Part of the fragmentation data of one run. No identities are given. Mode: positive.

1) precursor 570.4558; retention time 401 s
#mass/charge, relative abundance
127.147, 2.2
133.086, 8.2
138.097, 1.4
177.111, 4.5
195.119, 1.7
199.131, 2.1
210.110, 1.4
221.139, 1.4
227.239, 2.8
233.073, 1.4
243.150, 1.4
265.162, 3.9
271.266, 3.6
283.171, 2.9
309.188, 1.5
315.286, 4.0
327.198, 4.0
353.221, 2.5
359.310, 1.8
371.225, 15.9
372.230, 5.1
460.777, 1.4
504.656, 1.6
509.403, 2.5
553.429, 47.7
554.431, 17.6
555.437, 5.3
570.457, 100.0

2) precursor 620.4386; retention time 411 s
#mass/charge, relative abundance
105.032, 6.1
107.082, 3.0
135.078, 2.9
139.082, 3.2
147.115, 3.3
163.077, 5.3
170.106, 3.2
177.113, 2.9
185.212, 2.9
221.124, 3.0
228.156, 4.0
269.160, 3.3
275.166, 3.0
277.250, 2.9
310.063, 3.0
365.134, 5.4
371.199, 2.9
399.321, 4.6
421.232, 2.9
472.838, 3.0
479.261, 4.0
583.410, 3.2
600.462, 3.9
617.307, 3.5
617.495, 7.3
618.379, 2.9
618.471, 4.9
620.441, 100.0

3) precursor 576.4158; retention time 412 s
#mass/charge, relative abundance
159.114, 5.6
171.058, 3.3
177.089, 3.0
199.125, 3.4
210.110, 3.4
220.058, 4.0
227.119, 5.5
243.121, 3.0
254.193, 3.9
258.056, 3.6
261.105, 5.2
273.252, 3.0
281.310, 3.2
291.189, 3.0
300.163, 3.7
306.169, 3.7
337.100, 5.5
338.098, 4.7
365.132, 7.5
395.366, 3.2
413.376, 10.1
414.383, 5.0
415.226, 5.3
424.375, 4.0
452.196, 3.3
498.054, 3.7
556.438, 4.3
576.414, 100.0

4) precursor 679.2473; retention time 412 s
#mass/charge, relative abundance
111.081, 4.0
121.101, 4.2
134.064, 4.2
135.041, 4.2
141.070, 3.9
163.141, 3.9
177.094, 4.0
184.072, 3.9
194.099, 4.0
201.043, 4.7
215.175, 3.9
217.087, 4.0
226.951, 4.0
227.065, 4.2
237.104, 3.9
255.031, 4.9
327.214, 5.1
337.103, 60.8
338.109, 9.0
347.192, 5.6
365.134, 100.0
366.138, 10.4
367.140, 9.7
387.231, 4.4
430.351, 4.2
627.474, 4.2
676.454, 4.7
677.468, 6.0

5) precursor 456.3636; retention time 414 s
#mass/charge, relative abundance
94.063, 10.3
109.030, 7.9
121.060, 9.1
125.060, 9.5
131.085, 8.7
133.089, 11.1
138.091, 32.4
165.089, 8.7
193.114, 9.1
217.204, 10.7
227.142, 8.3
253.063, 9.1
255.120, 8.3
285.208, 8.7
294.059, 8.7
326.293, 8.3
351.250, 8.7
390.327, 8.3
395.178, 19.4
402.340, 8.3
408.346, 21.7
411.213, 9.1
420.345, 21.3
427.148, 8.7
438.356, 100.0
439.357, 32.8
440.358, 10.3
453.361, 9.9

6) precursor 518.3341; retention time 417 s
#mass/charge, relative abundance
95.045, 5.0
113.057, 4.3
177.090, 11.3
177.111, 7.1
206.066, 4.3
211.218, 5.0
227.242, 4.6
239.147, 5.6
245.140, 8.6
259.073, 4.8
260.165, 4.6
281.246, 17.1
300.259, 4.5
359.008, 4.3
421.064, 6.5
421.305, 4.8
421.351, 100.0
422.354, 41.5
423.361, 14.1
438.377, 60.1
439.378, 12.5
456.276, 4.8
474.188, 4.8
475.314, 5.2
481.348, 4.5
507.504, 5.4
515.365, 7.6
518.332, 6.9

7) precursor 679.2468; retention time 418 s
#mass/charge, relative abundance
105.073, 3.3
125.095, 3.4
136.044, 3.3
171.035, 3.6
177.112, 3.3
187.152, 3.6
230.155, 3.4
262.221, 3.9
275.188, 4.3
313.251, 3.9
327.224, 3.4
337.104, 39.9
337.226, 4.8
338.108, 10.0
345.217, 3.7
348.204, 3.4
357.278, 3.6
365.135, 100.0
366.138, 23.1
367.137, 8.5
415.224, 3.3
431.866, 4.9
456.357, 5.2
459.284, 3.6
493.340, 5.1
664.449, 4.8
677.347, 6.7
677.458, 5.7

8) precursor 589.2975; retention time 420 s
#mass/charge, relative abundance
119.085, 5.6
142.934, 6.3
151.033, 4.2
183.094, 4.6
191.133, 5.4
212.147, 5.2
236.205, 4.4
239.105, 5.8
243.121, 4.4
249.148, 5.0
250.158, 4.4
265.169, 4.2
280.107, 5.4
287.139, 4.2
323.098, 4.4
339.222, 4.4
369.190, 4.4
377.280, 4.2
378.288, 4.8
382.266, 4.2
397.234, 4.6
432.246, 4.4
441.325, 6.3
469.350, 10.2
470.358, 7.1
487.341, 4.6
509.420, 4.8
589.299, 100.0

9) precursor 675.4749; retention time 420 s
#mass/charge, relative abundance
113.080, 5.9
125.098, 6.7
135.113, 8.2
149.058, 5.9
175.155, 6.9
177.104, 5.1
184.072, 5.5
227.124, 5.3
257.226, 4.8
279.047, 4.8
293.203, 4.8
302.219, 4.8
305.174, 4.8
328.232, 4.8
335.246, 6.1
337.102, 58.3
361.253, 7.8
365.134, 100.0
366.138, 10.5
375.309, 5.5
377.179, 5.1
469.345, 4.8
517.420, 5.1
557.404, 4.8
584.173, 6.5
641.461, 6.9
657.438, 10.1
675.468, 13.9

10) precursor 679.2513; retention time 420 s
#mass/charge, relative abundance
129.072, 3.9
139.105, 3.9
177.107, 4.7
195.086, 3.9
201.125, 4.0
213.114, 5.6
230.852, 4.5
273.144, 3.9
308.291, 3.9
315.139, 4.0
337.103, 56.6
338.110, 8.0
339.207, 6.6
349.764, 4.3
365.134, 100.0
366.135, 15.4
367.135, 7.2
401.223, 3.9
439.318, 4.0
449.250, 4.2
524.285, 4.0
557.409, 5.5
601.903, 3.9
675.974, 4.2
676.454, 4.5
677.349, 9.5
677.419, 8.5
677.469, 6.3

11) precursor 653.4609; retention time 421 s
#mass/charge, relative abundance
95.093, 4.1
101.096, 3.8
243.136, 4.0
311.257, 4.0
313.266, 4.0
337.103, 100.0
338.106, 29.2
339.111, 4.1
356.213, 4.3
361.208, 4.0
365.136, 13.6
388.234, 4.3
408.331, 3.8
428.295, 4.0
431.771, 4.0
438.002, 4.3
448.289, 4.0
484.368, 5.9
556.738, 4.0
570.454, 4.4
609.392, 4.1
644.943, 5.4
650.366, 4.0
650.431, 5.7
651.294, 4.0
651.337, 4.8
651.431, 6.5
653.459, 52.8

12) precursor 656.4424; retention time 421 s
#mass/charge, relative abundance
124.077, 9.1
144.078, 9.1
177.104, 9.1
205.123, 9.1
241.197, 9.4
259.165, 9.8
260.142, 9.1
264.157, 9.1
267.186, 9.1
312.269, 9.4
339.127, 10.9
349.270, 11.3
355.210, 10.2
355.264, 9.4
365.133, 100.0
366.138, 15.1
367.152, 12.1
384.200, 10.6
483.366, 14.0
484.359, 12.1
555.327, 11.7
575.413, 24.1
641.441, 12.8
644.943, 12.8
653.216, 11.3
653.461, 24.9
653.965, 43.4
654.463, 27.2

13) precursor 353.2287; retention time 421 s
#mass/charge, relative abundance
105.030, 14.8
114.133, 15.5
117.924, 16.9
128.152, 15.5
131.085, 16.2
133.086, 37.3
134.089, 40.1
151.097, 100.0
152.101, 27.5
165.990, 14.1
174.960, 14.1
183.211, 31.7
184.219, 14.1
223.127, 16.2
247.099, 15.5
252.074, 14.1
256.207, 15.5
295.274, 15.5
299.130, 14.1
307.265, 14.8
310.056, 14.1
327.181, 15.5
331.302, 21.1
332.297, 14.1
333.294, 59.1
334.299, 54.2
335.292, 16.2
351.179, 14.1

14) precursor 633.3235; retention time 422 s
#mass/charge, relative abundance
142.938, 6.8
151.033, 5.1
177.110, 7.3
195.056, 7.8
237.135, 3.6
239.090, 5.2
265.101, 4.6
283.113, 4.6
285.275, 6.4
287.144, 5.5
305.751, 5.3
308.225, 5.0
337.102, 4.7
454.361, 3.6
469.347, 6.0
513.370, 20.5
514.382, 3.6
529.365, 4.0
581.409, 3.8
622.933, 3.6
623.445, 10.3
623.937, 4.4
625.411, 3.8
629.226, 7.9
630.237, 31.1
631.239, 14.3
631.423, 6.4
633.323, 100.0

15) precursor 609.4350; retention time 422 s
#mass/charge, relative abundance
121.095, 3.4
133.084, 7.3
163.075, 22.2
164.078, 6.8
213.169, 3.0
221.117, 9.3
271.257, 3.6
312.256, 3.4
369.140, 4.0
394.340, 2.9
395.365, 27.9
396.369, 9.2
411.358, 5.3
412.357, 3.6
429.372, 2.9
509.400, 8.3
510.398, 3.0
526.428, 23.4
527.431, 10.8
528.435, 3.3
531.384, 100.0
532.387, 31.7
533.396, 5.7
600.924, 3.4
601.411, 10.3
601.915, 4.2
603.396, 5.0
609.437, 53.4

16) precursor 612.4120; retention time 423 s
#mass/charge, relative abundance
133.085, 9.3
137.137, 2.7
144.078, 2.6
177.109, 3.7
255.200, 3.3
265.137, 3.2
325.195, 2.7
337.103, 4.3
395.364, 39.3
395.413, 3.6
396.369, 6.9
411.365, 6.5
412.366, 2.9
447.386, 4.3
448.388, 5.2
531.385, 100.0
532.388, 30.4
533.389, 5.0
592.443, 2.7
600.919, 4.4
601.420, 6.0
601.919, 4.0
609.433, 34.4
609.856, 3.2
609.935, 29.9
610.382, 3.0
610.435, 17.9
612.416, 37.5

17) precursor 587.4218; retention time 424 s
#mass/charge, relative abundance
99.046, 4.5
133.086, 13.7
147.117, 4.4
177.113, 3.5
199.124, 3.9
240.114, 3.8
309.181, 6.2
311.260, 6.2
333.196, 4.8
340.225, 4.2
374.262, 3.5
376.207, 3.6
386.245, 3.5
414.287, 3.6
428.303, 5.0
457.683, 4.2
471.330, 4.8
509.399, 9.8
570.891, 4.1
573.688, 3.9
578.912, 9.5
579.410, 14.6
579.919, 6.9
581.392, 5.6
584.476, 6.9
584.880, 5.1
585.374, 7.7
587.422, 100.0

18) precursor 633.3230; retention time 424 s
#mass/charge, relative abundance
111.081, 8.8
125.094, 9.2
127.107, 11.0
144.938, 8.1
159.098, 9.2
200.094, 8.5
221.133, 9.2
239.083, 15.2
241.249, 8.1
272.266, 8.5
309.122, 12.7
337.110, 9.2
377.256, 8.1
408.247, 8.1
445.356, 8.8
476.320, 8.1
513.376, 12.0
514.377, 24.4
553.432, 28.3
554.438, 19.4
574.812, 9.9
582.881, 9.2
601.434, 10.6
629.233, 19.8
630.237, 36.0
631.232, 26.1
631.416, 46.3
633.323, 100.0

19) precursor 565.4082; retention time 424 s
#mass/charge, relative abundance
102.066, 4.5
124.077, 4.1
125.078, 2.8
133.085, 12.0
146.094, 2.8
155.099, 2.9
177.114, 6.7
212.880, 2.9
221.142, 4.0
276.155, 2.7
305.748, 2.7
333.181, 3.1
377.215, 4.4
477.888, 3.1
512.876, 3.7
550.391, 2.7
556.274, 3.0
556.897, 23.1
557.396, 13.5
557.897, 3.0
558.405, 3.6
559.372, 6.1
559.881, 5.4
563.381, 2.9
563.802, 3.4
565.409, 100.0

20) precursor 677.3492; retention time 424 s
#mass/charge, relative abundance
142.938, 5.6
164.097, 4.5
242.161, 4.4
243.119, 6.7
265.095, 7.7
266.105, 3.8
309.134, 4.4
337.103, 53.7
337.174, 3.8
338.108, 12.1
349.162, 3.8
365.133, 96.2
366.137, 18.3
377.264, 7.1
469.349, 4.7
481.288, 3.8
557.400, 19.8
558.398, 17.4
559.404, 4.2
575.419, 4.1
576.419, 5.1
577.421, 6.8
597.389, 3.8
598.468, 9.4
626.876, 3.8
655.917, 3.8
675.458, 6.8
677.348, 100.0

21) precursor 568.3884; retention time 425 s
#mass/charge, relative abundance
115.074, 5.5
133.086, 17.0
134.092, 7.7
146.092, 5.5
177.110, 7.3
230.150, 5.7
241.264, 5.9
243.152, 5.1
244.098, 4.9
285.282, 4.9
313.317, 4.9
333.188, 13.2
365.129, 6.3
377.211, 7.1
523.770, 5.9
550.349, 4.9
556.895, 32.6
557.401, 20.9
557.900, 11.3
558.905, 8.3
559.373, 15.6
559.879, 15.6
560.380, 6.3
565.411, 70.9
565.911, 100.0
566.029, 5.5
566.413, 51.0
568.388, 86.5

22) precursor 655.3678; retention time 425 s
#mass/charge, relative abundance
109.099, 9.0
133.083, 10.5
145.096, 9.4
146.116, 10.2
151.113, 8.6
163.072, 9.0
170.111, 9.8
247.968, 8.6
264.150, 9.4
279.240, 10.2
293.210, 9.4
313.248, 8.6
337.100, 39.5
338.110, 18.0
339.111, 9.8
365.135, 33.2
366.138, 17.2
383.184, 10.9
471.356, 12.1
481.266, 9.0
571.458, 11.7
575.412, 100.0
576.414, 37.1
577.410, 9.8
604.909, 13.3
607.872, 9.0
620.412, 14.5
652.432, 9.8

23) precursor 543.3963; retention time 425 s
#mass/charge, relative abundance
133.083, 5.9
135.094, 2.0
177.112, 6.8
241.150, 2.2
265.171, 2.3
276.159, 2.0
333.194, 3.1
337.101, 2.2
420.232, 2.1
421.234, 2.2
436.775, 3.8
492.350, 2.2
494.841, 3.6
495.340, 4.0
497.827, 2.4
505.203, 2.0
526.384, 2.4
527.373, 2.4
527.869, 2.8
534.884, 36.3
535.383, 18.5
535.886, 9.4
536.388, 2.2
537.363, 12.7
537.857, 7.5
538.365, 2.6
541.874, 2.4
543.396, 100.0

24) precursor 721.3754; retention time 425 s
#mass/charge, relative abundance
106.076, 3.5
139.115, 5.9
142.939, 4.7
184.064, 3.8
202.028, 4.6
208.101, 3.7
227.109, 4.0
257.131, 4.0
263.204, 3.5
267.131, 3.5
275.201, 3.4
283.110, 3.7
329.245, 3.7
381.108, 4.1
401.140, 3.5
421.283, 4.6
473.223, 4.0
557.402, 5.5
559.533, 3.7
601.427, 25.7
602.431, 8.3
619.434, 4.3
620.438, 8.7
621.442, 4.1
641.476, 7.3
643.486, 4.1
719.485, 6.1
721.376, 100.0

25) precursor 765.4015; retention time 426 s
#mass/charge, relative abundance
107.053, 3.1
133.094, 3.2
177.107, 3.5
187.111, 3.4
245.997, 3.8
283.184, 3.8
309.126, 3.5
356.249, 3.2
415.258, 3.5
421.340, 3.2
436.182, 3.2
507.399, 10.0
508.403, 5.3
524.818, 3.4
591.379, 3.4
603.416, 3.2
645.450, 31.5
646.455, 10.5
647.456, 3.7
661.446, 4.4
663.378, 3.2
663.470, 9.3
664.457, 18.7
665.472, 12.5
685.506, 6.8
696.901, 3.7
749.470, 3.2
765.403, 100.0

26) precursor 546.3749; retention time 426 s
#mass/charge, relative abundance
102.066, 5.2
115.076, 4.7
133.084, 7.0
146.092, 5.4
177.110, 13.4
245.139, 7.4
285.272, 7.5
345.232, 5.9
350.255, 4.7
377.214, 6.2
395.711, 4.9
436.776, 7.4
497.320, 5.4
506.354, 6.9
511.359, 5.7
513.364, 5.2
534.885, 20.8
535.384, 34.7
535.885, 20.4
536.384, 18.8
537.365, 31.2
537.867, 13.2
538.360, 10.9
542.927, 5.4
543.397, 64.8
543.898, 94.4
544.399, 43.7
546.378, 100.0

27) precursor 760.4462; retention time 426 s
#mass/charge, relative abundance
108.055, 4.3
140.026, 5.1
183.132, 3.9
184.064, 4.1
215.125, 5.1
227.062, 4.9
227.163, 5.1
251.118, 4.3
281.867, 4.3
288.073, 4.5
353.193, 4.9
355.117, 4.1
359.193, 4.7
394.166, 4.7
429.238, 4.3
445.255, 4.1
459.190, 4.5
483.341, 4.5
593.857, 3.9
645.458, 7.1
659.517, 11.0
663.463, 100.0
663.548, 5.5
663.627, 3.9
664.468, 40.6
665.472, 14.3
757.482, 5.3
758.541, 4.9

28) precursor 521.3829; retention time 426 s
#mass/charge, relative abundance
102.065, 2.1
124.077, 2.5
131.069, 2.4
133.084, 8.5
177.111, 6.4
254.140, 2.5
329.304, 4.7
377.209, 2.8
393.794, 2.3
399.269, 2.7
406.757, 3.0
414.763, 6.7
415.258, 2.2
417.240, 4.4
470.345, 2.8
472.829, 2.6
475.305, 2.6
485.336, 2.4
512.868, 50.2
513.373, 33.1
513.876, 13.3
514.370, 4.2
514.862, 3.1
515.348, 16.5
515.852, 6.5
516.350, 4.7
519.365, 3.1
521.384, 100.0

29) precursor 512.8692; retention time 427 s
#mass/charge, relative abundance
99.040, 9.3
133.084, 12.8
177.110, 10.5
201.167, 9.3
221.135, 14.3
257.057, 9.7
264.198, 9.7
265.162, 15.5
275.178, 9.3
285.270, 17.4
307.256, 9.3
314.275, 10.5
319.222, 12.8
327.757, 10.1
399.283, 9.3
406.757, 10.9
409.381, 9.7
417.250, 9.3
417.752, 10.1
462.827, 9.7
469.847, 9.7
473.303, 9.7
481.251, 11.2
498.387, 9.3
504.354, 15.9
511.280, 10.5
511.347, 11.6
512.866, 100.0

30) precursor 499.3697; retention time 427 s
#mass/charge, relative abundance
116.089, 4.2
117.090, 5.8
124.079, 6.6
133.085, 5.4
177.110, 4.6
234.123, 4.0
285.272, 9.8
295.689, 6.0
320.697, 4.2
384.738, 11.5
392.742, 12.6
393.247, 5.2
395.729, 4.3
421.194, 4.3
448.334, 5.8
450.814, 6.8
483.298, 4.2
490.857, 100.0
491.357, 56.7
491.859, 24.9
492.364, 5.5
493.329, 44.9
493.837, 18.8
494.332, 7.2
496.418, 5.8
497.287, 4.2
497.336, 4.4
499.370, 86.7

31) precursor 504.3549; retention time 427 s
#mass/charge, relative abundance
127.148, 4.3
133.084, 5.0
188.103, 5.9
232.129, 6.8
254.141, 6.3
289.165, 5.2
298.165, 5.9
307.260, 4.7
333.192, 6.8
341.232, 3.7
352.740, 3.7
359.245, 4.0
377.214, 4.5
395.223, 6.3
395.724, 4.2
406.239, 7.7
413.280, 5.2
421.194, 4.0
422.199, 4.3
457.325, 4.8
485.340, 3.8
493.335, 39.7
493.837, 25.2
494.337, 14.4
501.318, 8.2
501.847, 100.0
502.350, 54.3
502.851, 17.7

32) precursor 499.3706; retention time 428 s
#mass/charge, relative abundance
124.079, 3.1
127.143, 2.2
133.086, 10.5
177.112, 4.7
188.102, 2.6
221.137, 2.2
243.146, 2.7
252.162, 2.0
254.139, 2.5
276.157, 3.6
327.762, 2.6
329.302, 3.0
349.772, 2.3
377.211, 2.0
384.233, 4.8
392.748, 4.9
395.227, 2.4
396.227, 2.7
482.343, 2.4
483.852, 3.3
490.858, 69.3
491.358, 38.8
491.861, 7.9
492.358, 3.7
493.337, 21.1
493.837, 10.6
494.338, 6.1
499.370, 100.0

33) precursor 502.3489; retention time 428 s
#mass/charge, relative abundance
102.066, 6.1
133.084, 15.5
134.090, 5.8
177.111, 17.0
243.149, 6.4
265.162, 5.4
308.224, 5.6
329.304, 8.1
341.237, 6.0
359.245, 6.4
384.228, 8.0
392.748, 8.8
393.251, 7.0
395.226, 14.4
471.323, 6.3
482.377, 5.7
490.857, 65.5
491.359, 62.5
491.859, 21.8
492.360, 7.3
492.856, 5.8
493.335, 53.7
493.835, 37.0
494.344, 7.0
499.370, 81.0
499.872, 76.3
500.373, 27.8
502.349, 100.0

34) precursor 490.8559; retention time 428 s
#mass/charge, relative abundance
109.101, 9.1
116.083, 9.9
133.084, 20.1
177.114, 10.6
211.158, 10.6
221.140, 16.7
230.146, 9.1
232.126, 9.1
252.087, 10.2
252.159, 10.2
265.163, 9.1
285.278, 11.0
298.168, 9.1
305.750, 10.6
311.199, 9.1
327.761, 13.3
330.747, 10.2
360.253, 9.5
395.223, 16.3
413.308, 9.9
450.806, 11.7
471.369, 9.5
479.833, 9.5
482.829, 9.1
487.827, 9.1
488.317, 12.5
489.307, 16.3
490.855, 100.0

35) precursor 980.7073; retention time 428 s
#mass/charge, relative abundance
92.059, 10.7
93.069, 8.6
139.075, 10.7
157.101, 8.6
163.077, 9.4
178.111, 8.2
219.139, 9.4
223.139, 8.6
233.157, 10.2
285.269, 9.4
313.271, 9.0
443.194, 8.6
449.334, 9.8
488.218, 8.6
499.364, 8.6
556.344, 9.4
577.293, 9.8
623.338, 12.7
662.431, 8.6
694.924, 8.6
740.198, 9.4
826.492, 8.6
860.949, 11.9
883.611, 17.2
943.982, 9.8
963.649, 9.4
964.666, 13.1
980.705, 100.0

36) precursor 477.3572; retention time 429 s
#mass/charge, relative abundance
131.065, 3.4
133.086, 14.4
177.112, 8.1
265.172, 6.5
285.271, 5.5
330.241, 4.5
333.183, 5.8
349.773, 4.2
362.223, 6.7
370.739, 7.8
371.240, 7.3
371.784, 3.9
373.211, 16.3
374.218, 5.2
415.810, 3.9
446.837, 6.1
459.322, 3.4
460.332, 5.6
468.842, 100.0
469.345, 56.8
469.846, 20.9
470.348, 5.4
471.322, 47.5
471.826, 25.4
472.322, 5.5
472.816, 3.9
475.340, 3.5
477.356, 81.6

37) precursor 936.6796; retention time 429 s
#mass/charge, relative abundance
97.097, 2.7
121.101, 3.0
133.082, 6.9
137.089, 2.7
155.175, 2.7
184.077, 3.6
196.126, 3.1
209.155, 2.7
285.279, 4.3
295.223, 3.0
323.956, 3.0
329.295, 2.9
411.362, 3.0
454.261, 3.1
463.285, 3.5
491.337, 2.9
492.320, 2.9
507.249, 3.0
630.386, 2.9
636.831, 2.9
760.351, 3.1
797.105, 3.0
840.563, 2.9
919.648, 3.8
920.652, 4.6
921.652, 3.5
934.625, 3.0
936.681, 100.0

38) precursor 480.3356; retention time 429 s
#mass/charge, relative abundance
133.086, 19.6
177.112, 10.8
199.130, 10.8
210.126, 8.5
221.140, 10.6
232.122, 9.3
276.157, 13.5
285.278, 9.8
305.748, 10.0
308.223, 11.4
329.310, 9.5
352.241, 11.1
362.223, 13.2
373.213, 14.8
373.709, 19.6
377.208, 12.2
468.846, 92.6
469.344, 85.7
469.844, 24.3
470.353, 13.5
470.867, 8.5
471.323, 100.0
471.819, 60.3
472.328, 17.7
476.310, 8.5
477.357, 80.1
477.855, 57.7
480.335, 62.4

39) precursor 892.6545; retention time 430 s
#mass/charge, relative abundance
99.048, 1.1
111.114, 1.0
133.085, 3.2
141.165, 0.9
177.115, 1.0
178.118, 0.9
221.138, 1.4
253.161, 0.9
279.236, 0.9
283.020, 1.0
285.276, 2.4
351.287, 0.9
353.218, 1.5
398.238, 1.1
406.108, 0.9
407.235, 1.0
459.275, 0.9
528.061, 0.9
659.415, 0.9
679.411, 1.0
699.496, 0.9
765.183, 0.9
875.624, 3.0
876.635, 3.1
877.599, 0.9
877.643, 1.2
890.514, 1.1
892.656, 100.0

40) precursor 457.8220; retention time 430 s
#mass/charge, relative abundance
107.083, 5.1
133.084, 12.9
177.113, 12.6
221.137, 6.8
222.142, 4.7
254.142, 4.9
276.151, 8.6
285.280, 7.4
325.284, 5.5
340.206, 4.9
340.705, 4.5
348.719, 6.9
351.198, 14.0
351.700, 5.1
352.245, 5.0
377.209, 6.7
421.349, 4.9
438.826, 5.9
446.831, 74.7
447.331, 39.0
447.836, 24.4
448.340, 6.6
449.308, 100.0
449.810, 39.4
450.311, 12.8
455.345, 20.7
455.841, 22.5
457.822, 81.4

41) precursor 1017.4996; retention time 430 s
#mass/charge, relative abundance
111.041, 12.5
121.099, 6.2
123.043, 6.5
127.078, 6.8
132.084, 6.2
177.090, 6.8
205.097, 8.2
273.167, 14.7
324.174, 6.0
351.178, 7.3
377.197, 9.8
407.127, 6.2
407.235, 6.8
429.238, 6.0
441.214, 7.3
451.215, 10.1
527.257, 6.2
546.229, 6.2
599.283, 7.9
641.304, 13.3
745.337, 9.0
746.338, 7.9
838.239, 6.0
853.600, 7.9
874.454, 6.5
1014.488, 7.3
1015.554, 8.4
1017.497, 100.0

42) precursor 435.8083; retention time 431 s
#mass/charge, relative abundance
133.086, 30.9
177.114, 6.9
197.223, 6.9
221.135, 11.2
233.132, 7.2
254.135, 7.7
276.182, 7.5
290.158, 7.7
318.195, 15.5
318.695, 11.2
329.183, 35.2
329.688, 19.5
333.190, 8.5
399.325, 10.7
409.485, 8.3
416.303, 8.5
416.815, 11.5
417.303, 6.7
417.338, 12.0
418.334, 13.6
424.820, 36.5
425.317, 38.1
425.816, 14.1
427.295, 96.5
427.795, 100.0
428.301, 21.6
433.332, 15.5
435.808, 61.6

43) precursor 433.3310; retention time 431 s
#mass/charge, relative abundance
102.064, 8.0
131.083, 7.5
133.083, 14.4
141.113, 8.0
188.102, 21.1
210.115, 7.5
218.092, 7.5
221.138, 8.3
232.125, 13.9
254.141, 12.0
285.277, 8.6
289.165, 9.1
318.196, 16.3
319.706, 8.0
329.182, 25.4
330.192, 7.8
399.271, 9.9
416.307, 11.2
417.338, 8.0
424.816, 98.9
425.318, 65.0
425.811, 9.9
425.836, 14.7
427.296, 100.0
427.800, 35.8
428.300, 9.1
431.276, 9.1
433.325, 25.9

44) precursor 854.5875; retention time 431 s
#mass/charge, relative abundance
133.087, 3.8
184.067, 3.2
227.139, 3.5
235.170, 3.3
241.147, 4.2
243.158, 3.2
256.181, 3.2
268.866, 3.5
335.217, 3.3
365.132, 6.5
381.151, 3.8
397.207, 3.2
461.246, 4.2
500.827, 3.6
510.946, 3.2
551.366, 3.2
615.450, 4.4
618.364, 3.3
678.482, 3.5
694.630, 3.3
786.019, 3.8
789.294, 3.8
792.833, 3.3
833.613, 5.3
850.643, 12.7
851.530, 4.1
851.644, 11.8
854.588, 100.0

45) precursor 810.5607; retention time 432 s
#mass/charge, relative abundance
98.984, 1.7
105.071, 1.5
133.088, 1.5
150.133, 1.5
177.113, 2.8
184.075, 2.5
225.041, 1.6
225.166, 1.5
227.065, 1.7
242.003, 1.7
275.185, 1.6
281.217, 1.6
299.065, 1.7
304.158, 1.5
337.103, 1.7
352.163, 1.6
447.061, 1.6
461.259, 1.5
465.329, 1.9
479.299, 2.3
480.351, 1.5
496.368, 1.7
642.841, 1.7
647.381, 1.6
806.610, 11.9
807.613, 5.7
808.536, 1.7
810.562, 100.0

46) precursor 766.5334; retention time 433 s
#mass/charge, relative abundance
91.052, 1.6
95.089, 1.7
120.058, 1.4
136.095, 1.5
156.073, 1.6
175.084, 1.4
177.111, 1.4
184.102, 1.5
221.136, 1.4
285.272, 2.0
306.203, 1.5
311.262, 1.6
337.105, 1.6
343.244, 1.6
363.263, 1.6
395.314, 1.8
421.240, 1.6
421.338, 1.5
500.956, 1.4
561.689, 1.5
599.009, 1.4
733.483, 1.6
745.544, 2.8
747.543, 1.4
762.582, 7.8
763.583, 11.1
764.482, 2.5
766.534, 100.0

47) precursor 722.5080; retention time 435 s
#mass/charge, relative abundance
134.087, 2.8
141.110, 1.6
147.117, 1.9
159.121, 1.5
170.085, 1.6
176.880, 1.4
201.162, 1.4
221.157, 1.6
262.109, 1.4
263.184, 2.0
267.102, 1.4
288.113, 1.5
303.091, 1.6
330.299, 1.4
341.265, 1.4
365.143, 3.6
376.241, 1.6
381.108, 3.3
394.020, 1.4
493.336, 1.4
537.699, 1.4
542.411, 1.6
718.556, 7.7
719.454, 1.7
719.559, 5.6
720.411, 1.5
720.569, 2.0
722.510, 100.0

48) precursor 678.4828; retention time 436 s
#mass/charge, relative abundance
107.088, 1.9
115.072, 1.7
125.094, 1.7
227.130, 2.1
229.148, 2.2
243.254, 1.7
263.166, 1.7
295.199, 1.7
337.104, 28.8
338.106, 9.0
361.229, 1.7
365.135, 48.4
366.139, 9.5
367.139, 3.4
397.148, 1.7
401.247, 1.7
437.338, 1.7
443.265, 1.7
453.326, 2.2
500.386, 1.7
611.314, 1.8
649.857, 1.9
657.511, 1.8
658.503, 2.2
674.528, 2.5
675.531, 9.0
676.526, 3.2
678.484, 100.0

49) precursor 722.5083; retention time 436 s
#mass/charge, relative abundance
111.079, 10.6
117.068, 8.4
130.093, 10.6
131.071, 9.7
135.115, 8.4
149.133, 8.9
171.099, 8.4
177.112, 8.4
182.103, 8.4
199.920, 10.6
208.135, 8.4
223.136, 8.9
233.138, 8.4
241.141, 8.4
247.127, 8.9
357.225, 8.9
365.137, 24.9
416.215, 9.7
474.106, 9.3
510.371, 9.3
512.450, 9.7
535.345, 13.9
701.541, 13.5
702.570, 11.0
718.551, 21.5
719.572, 18.6
720.452, 17.3
722.509, 100.0

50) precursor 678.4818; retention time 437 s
#mass/charge, relative abundance
125.101, 4.0
152.012, 4.7
175.147, 4.7
185.775, 5.3
196.098, 5.1
209.117, 4.3
211.127, 4.0
222.138, 4.1
247.030, 4.1
251.163, 4.5
313.064, 4.3
326.250, 4.7
337.105, 84.3
338.105, 23.8
343.155, 5.1
365.134, 100.0
365.289, 4.3
366.136, 46.8
367.139, 6.6
384.843, 4.7
387.207, 4.3
618.962, 4.5
657.500, 4.5
658.504, 4.1
674.538, 4.5
675.388, 4.3
675.524, 5.7
678.483, 81.1

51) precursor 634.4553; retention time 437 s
#mass/charge, relative abundance
131.085, 1.3
141.089, 1.5
145.060, 1.6
156.071, 1.3
157.096, 1.3
211.146, 1.8
219.054, 1.7
235.128, 1.6
237.077, 1.6
261.170, 1.6
270.279, 1.6
315.224, 1.5
321.221, 1.5
322.248, 1.4
337.112, 1.6
342.268, 1.5
405.348, 1.6
434.780, 1.5
459.335, 1.5
467.269, 1.4
537.694, 1.5
630.506, 3.1
631.503, 8.1
632.314, 2.3
632.450, 2.8
632.692, 1.8
632.948, 1.5
634.456, 100.0

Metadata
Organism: Homo sapiens
Acquired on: maXis
Study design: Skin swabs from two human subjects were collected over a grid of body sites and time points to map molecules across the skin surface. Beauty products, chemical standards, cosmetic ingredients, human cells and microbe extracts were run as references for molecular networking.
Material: skin swab
Dataset: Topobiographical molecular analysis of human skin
